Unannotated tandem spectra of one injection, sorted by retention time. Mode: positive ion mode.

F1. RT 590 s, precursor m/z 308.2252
67.0542=1, 91.9655=2, 153.0370=3, 159.9540=2
168.0683=11, 235.1206=3, 246.0026=3, 249.7806=2
265.8519=4, 270.1255=5, 278.9620=6, 288.2352=9
291.1596=4, 293.0348=9, 293.0660=3, 297.9541=3
297.9871=15, 303.0287=14, 308.2246=100

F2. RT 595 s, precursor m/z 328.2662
67.0543=3, 75.0260=100, 79.0541=4, 81.0698=3
89.0416=4, 91.0542=3, 93.0366=8, 95.0855=4
98.9840=42, 107.0854=3, 109.0644=3, 109.1013=3
117.0728=5, 119.0853=3, 131.0856=3, 133.1009=3
135.0806=3, 137.0598=22, 147.1162=3, 149.0599=12
151.0389=3, 151.0744=3, 167.0705=11, 175.0751=3
177.0917=3, 191.0695=3, 205.0487=3, 237.0915=3
251.0710=4, 253.0863=3, 279.0652=8, 283.0962=8
286.2201=11, 293.2100=4, 300.0956=3, 311.0916=10

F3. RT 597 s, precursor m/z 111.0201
55.0543=28, 56.9650=33, 69.0697=100, 72.9370=34
77.9987=51, 87.0039=36

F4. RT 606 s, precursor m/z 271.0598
121.0290=3, 143.0532=3, 151.0389=6, 227.0986=4
243.0698=5, 266.7594=21, 266.7930=16, 271.0594=100

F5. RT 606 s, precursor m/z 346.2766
57.0700=2, 67.0542=3, 71.0854=3, 75.0260=100
76.0255=3, 79.0541=2, 81.0697=5, 89.0417=4
91.0543=3, 93.0367=10, 93.0698=3, 95.0855=3
107.0855=3, 109.1012=3, 117.0730=16, 133.1009=2
137.0597=3, 139.1114=3, 151.0389=5, 151.0759=2
163.1118=2, 175.1127=2, 193.0858=3, 193.1221=3
211.1333=2, 221.0809=4, 230.2111=5, 242.2292=5
260.2404=3, 275.2005=5, 286.2192=54, 287.2219=8
293.2094=8, 304.2298=29, 305.2326=3

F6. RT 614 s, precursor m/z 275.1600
95.0852=2, 97.0645=2, 107.0487=6, 109.0642=2
109.1008=3, 133.0643=9, 147.0800=41, 148.8170=2
148.8311=8, 151.0384=2, 159.0800=9, 173.0960=10
211.1476=2, 225.8193=6, 229.1579=30, 230.1621=2
232.1224=2, 236.0443=2, 239.1817=3, 242.8045=2
242.8353=2, 254.2412=3, 257.1529=3, 258.2132=3
258.2426=4, 262.2785=2, 262.3096=7, 270.7374=2
270.7719=19, 270.8130=4, 275.1634=100

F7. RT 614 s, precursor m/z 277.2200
57.0701=6, 97.0646=3, 109.0646=5, 121.1010=5
123.0802=11, 157.0494=11, 164.8027=4, 166.8683=4
166.8806=4, 168.9854=4, 168.9968=2, 170.0532=3
171.1378=100, 172.1409=5, 177.8577=3, 213.1631=7
231.1742=24

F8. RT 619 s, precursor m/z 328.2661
67.0543=2, 75.0259=100, 79.0541=4, 81.0697=6
89.0416=4, 91.0542=4, 93.0365=9, 93.0698=4
95.0854=4, 98.9841=17, 105.0696=2, 107.0853=8
109.1010=4, 117.0730=14, 119.0853=4, 125.0962=4
133.1009=4, 137.0599=4, 145.1007=4, 147.1166=4
151.0389=6, 175.0757=6, 223.1117=4, 269.1878=8
275.2007=5, 283.0965=13, 283.1325=10, 283.1679=3
286.2190=17, 304.2281=7, 311.1259=6, 311.1982=3

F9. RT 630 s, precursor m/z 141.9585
55.0543=4, 56.9650=12, 60.0445=16, 61.0075=82
70.0125=100, 79.0177=54, 81.0572=3, 83.0853=5
86.0257=3, 95.0852=5, 100.1120=5, 100.9567=7
127.0181=4

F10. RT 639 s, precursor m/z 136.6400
62.0247=7, 73.0646=35, 74.0678=100, 75.0257=12
81.0697=19, 90.0625=12, 95.0848=16, 108.9234=12
112.0416=12, 113.9632=13, 118.0313=24, 132.9943=31

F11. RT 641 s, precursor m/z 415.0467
100.1119=14, 105.0333=18, 149.0595=100, 150.0630=5
150.9839=7, 194.9737=4, 220.9889=15, 239.0004=3
265.0153=21, 283.0261=2

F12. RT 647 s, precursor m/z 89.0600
61.0285=80, 63.0049=14, 70.0650=46, 72.0442=100

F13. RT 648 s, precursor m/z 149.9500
77.0384=6, 105.0334=100, 106.0368=9

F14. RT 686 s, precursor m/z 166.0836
57.0662=5, 59.0492=26, 73.0648=86, 97.0639=5
107.0851=7, 111.0207=8, 124.0871=7, 124.9562=32
125.9639=9, 142.9670=25, 151.9937=5, 166.0841=100

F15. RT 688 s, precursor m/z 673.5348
75.0260=100, 89.0414=5, 93.0363=5, 117.0728=31
286.2191=19, 304.2292=11, 328.2655=10

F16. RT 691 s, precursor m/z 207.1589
53.9829=4, 59.0492=31, 70.0475=5, 73.0647=100
84.9596=28, 86.9524=6, 115.9638=23, 166.0838=56
183.1077=5

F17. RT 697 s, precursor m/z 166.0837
59.0494=25, 73.0647=57, 84.9597=3, 111.0205=6
121.0997=3, 124.9564=6, 142.9667=12, 166.0837=100

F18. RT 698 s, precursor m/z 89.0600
56.0168=19, 61.0283=54, 70.0649=37, 72.0442=100

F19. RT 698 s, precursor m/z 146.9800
64.9273=15, 82.0652=3, 100.0756=12, 103.9554=3
104.9589=2, 105.9537=100, 106.9571=2, 123.9643=35
133.9598=6, 137.9799=3, 146.9803=6

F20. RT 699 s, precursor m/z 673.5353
69.0894=2, 71.9646=3, 71.9686=3, 75.0259=100
76.9532=4, 76.9570=3, 78.9596=2, 89.0417=2
93.0364=4, 115.8538=9, 117.0727=33, 286.2186=20
290.9731=4, 295.8647=2, 304.2289=8, 328.2654=8
458.6932=2

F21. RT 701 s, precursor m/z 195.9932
59.0494=3, 72.9370=7, 76.0422=3, 81.0334=20
82.9047=3, 89.0595=13, 109.1013=4, 112.9665=3
113.9406=7, 113.9636=100, 121.1561=3, 125.9635=3
127.9786=3, 147.0441=4, 151.0386=4

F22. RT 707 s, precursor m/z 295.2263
81.0695=4, 115.0386=39, 129.0180=26, 157.0493=100
158.0524=11

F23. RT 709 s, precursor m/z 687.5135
57.0701=3, 59.0492=17, 73.0820=3, 75.0260=100
93.0365=4, 117.0728=40, 136.9597=4, 226.1807=5
286.2191=5, 328.2680=5, 329.0041=4, 404.3049=4
454.9987=4, 570.7770=4, 679.8818=4

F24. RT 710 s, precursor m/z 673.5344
75.0259=100, 76.0255=2, 89.0414=4, 89.0594=4
93.0366=7, 117.0728=34, 286.2191=21, 304.2298=9
328.2657=8

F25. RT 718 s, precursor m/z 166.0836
59.0492=17, 73.0647=42, 111.0203=4, 124.9566=6
135.1542=3, 142.9667=5, 166.0837=100

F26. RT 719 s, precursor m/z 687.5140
75.0260=100, 93.0365=3, 117.0728=37, 141.0079=2
148.9854=2, 183.1742=3, 203.9168=3, 226.1798=9
231.2844=3, 256.2087=3, 286.2196=13, 304.2313=3
312.0333=2, 328.2646=9

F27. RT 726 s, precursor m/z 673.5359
67.9941=3, 69.0940=3, 71.9708=3, 75.0260=100
76.9543=7, 76.9580=4, 78.9604=3, 93.0364=5
115.8489=10, 115.8573=7, 117.0728=37, 122.1500=3
209.2554=3, 215.2672=3, 245.7513=3, 255.8809=3
286.2202=19, 304.2301=7, 328.2683=6, 450.9993=4
480.2561=4, 523.8781=5, 535.6985=4, 560.6467=5
587.2833=6, 615.9630=5, 631.0558=6, 638.4338=5
646.6963=5, 663.0464=5

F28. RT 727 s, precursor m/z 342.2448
75.0260=100, 87.9400=4, 105.0339=5, 117.0731=10
163.0759=5, 226.1806=5, 234.2646=5, 267.3218=4
285.7032=5, 301.1400=39

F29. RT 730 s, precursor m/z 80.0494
64.6777=2, 64.7714=3, 69.5775=3, 71.7214=3
74.1415=3, 74.7657=3, 77.3380=6, 78.0031=10
80.0494=100

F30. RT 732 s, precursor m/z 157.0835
65.4903=2, 72.6179=2, 84.8424=2, 95.2320=2
115.9636=3, 157.0834=100

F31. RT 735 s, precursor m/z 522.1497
55.0114=4, 85.0774=5, 149.0450=60, 167.0557=6
221.0842=6, 273.2307=6, 281.0505=100, 282.0511=8
283.3025=6, 299.0604=57, 344.9793=7, 430.8287=6

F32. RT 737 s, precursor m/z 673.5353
75.0260=100, 89.0415=4, 93.0366=6, 117.0728=30
286.2191=18, 304.2294=7, 328.2652=11

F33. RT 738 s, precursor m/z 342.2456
75.0260=100, 79.8827=6, 93.0364=5, 117.0728=13
163.0748=8, 216.2327=5, 301.1403=37

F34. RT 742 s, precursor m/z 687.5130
67.9971=5, 69.0963=4, 71.9682=4, 71.9719=4
75.0260=100, 76.9562=6, 93.0362=6, 115.8500=5
117.0728=29, 124.8657=4, 161.1347=4, 213.2334=5
225.8533=5, 286.2202=7, 306.9270=5, 329.2595=6
379.7417=8, 402.2435=7, 410.1747=6, 423.2242=7
435.4784=8, 449.7666=7, 452.9179=6, 463.2001=7
473.0099=7, 482.3549=7, 483.1334=7, 504.4513=7
515.6101=8, 564.2277=8, 577.4366=10, 591.7222=7
620.0718=9, 635.2985=9

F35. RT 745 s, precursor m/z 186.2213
57.0700=5, 69.0447=71, 71.0854=3, 75.0260=45
76.0255=2, 85.1006=2, 93.0366=3, 95.0322=4
103.9553=5, 143.0635=32, 144.0652=5, 145.0588=20
167.0995=100, 168.1015=32, 169.0793=10, 169.0956=4
170.0790=2, 171.0743=3, 186.2213=30

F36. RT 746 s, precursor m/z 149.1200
59.0494=56, 73.0648=100, 105.0336=6

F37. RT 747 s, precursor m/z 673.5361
75.0260=100, 89.0416=4, 93.0365=7, 117.0728=31
286.2192=22, 304.2295=9, 328.2656=11

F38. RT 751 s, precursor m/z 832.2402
73.0467=69, 89.0598=3, 91.0569=8, 149.0447=63
167.0549=7, 196.1732=2, 209.0114=5, 221.0623=3
221.0841=100, 222.0839=7, 225.0421=22, 227.0222=4
239.0939=18, 266.9983=3, 268.9785=18, 281.0216=4
281.0508=82, 282.0521=8, 285.0090=38, 286.0099=3
299.0616=32, 326.9644=5, 341.0175=15, 344.9762=10
355.0686=73, 356.0694=10, 359.0275=12, 400.9853=3
415.0371=3, 466.0670=2, 513.7354=2, 740.5008=2
816.4105=2

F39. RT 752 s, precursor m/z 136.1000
73.0648=100, 74.0680=14, 89.0595=21, 90.0630=2
117.0909=2

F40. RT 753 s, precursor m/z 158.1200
67.0788=1, 102.0907=2, 135.1661=2, 158.1172=100

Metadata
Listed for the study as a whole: Bacteria, Fungi
Instrument: Q Exactive Plus
Preparation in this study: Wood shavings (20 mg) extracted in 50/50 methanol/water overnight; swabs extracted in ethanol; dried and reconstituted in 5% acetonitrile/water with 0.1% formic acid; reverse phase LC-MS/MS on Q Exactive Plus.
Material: wood shavings extract
Extract: 50% methanol soak
Method: reverse phase LC-MS/MS, Q Exactive Plus
Title: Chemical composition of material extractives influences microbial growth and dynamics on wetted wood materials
